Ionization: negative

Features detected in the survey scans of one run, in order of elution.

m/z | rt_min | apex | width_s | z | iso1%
152.897 | 18.37 | 2.2e1 | 3 | - | -
103.919 | 18.37 | 1.2e1 | 5 | - | -
672.634 | 18.37 | 4.1e0 | 5 | - | -
461.803 | 18.37 | 4.1e0 | 4 | - | -
463.721 | 18.37 | 3.0e0 | 4 | - | -
218.866 | 18.38 | 2.7e1 | 4 | - | -
241.897 | 18.38 | 4.1e0 | 2 | - | -
150.917 | 18.38 | 1.0e1 | 5 | - | -
103.949 | 18.38 | 4.4e0 | 2 | - | -
173.868 | 18.40 | 3.7e1 | 6 | - | -
116.927 | 18.40 | 1.8e1 | 11 | - | -
422.788 | 18.40 | 1.1e1 | 5 | - | -
134.990 | 18.40 | 1.0e1 | 12 | - | -
215.812 | 18.40 | 2.0e0 | 4 | - | -
103.923 | 18.41 | 1.7e1 | 12 | - | -
262.859 | 18.42 | 3.1e1 | 3 | - | -
219.876 | 18.42 | 8.6e0 | 4 | - | -
105.937 | 18.42 | 7.1e0 | 7 | - | -
100.957 | 18.42 | 6.1e0 | 3 | - | -
308.840 | 18.42 | 6.1e0 | 4 | - | -
583.755 | 18.42 | 3.0e0 | 4 | - | -
352.857 | 18.43 | 2.1e1 | 6 | - | -
469.782 | 18.43 | 1.6e1 | 6 | - | -
566.683 | 18.43 | 6.1e0 | 3 | - | -
384.794 | 18.43 | 2.0e0 | 3 | - | -
118.994 | 18.44 | 9.1e0 | 4 | - | -
128.931 | 18.44 | 7.1e0 | 3 | - | -
216.874 | 18.44 | 6.1e0 | 3 | - | -
206.976 | 18.44 | 1.4e1 | 4 | - | -
142.946 | 18.44 | 3.0e0 | 6 | - | -
525.713 | 18.45 | 9.1e0 | 7 | - | -
148.897 | 18.45 | 3.0e0 | 4 | - | -
337.862 | 18.45 | 3.0e0 | 4 | - | -
219.825 | 18.45 | 2.0e0 | 4 | - | -
207.924 | 18.46 | 4.1e0 | 5 | - | -
217.858 | 18.47 | 3.3e1 | 5 | - | -
480.740 | 18.47 | 5.3e0 | 2 | - | -
117.941 | 18.47 | 4.1e0 | 7 | - | -
650.617 | 18.47 | 4.1e0 | 5 | - | -
628.622 | 18.47 | 2.3e0 | 6 | - | -
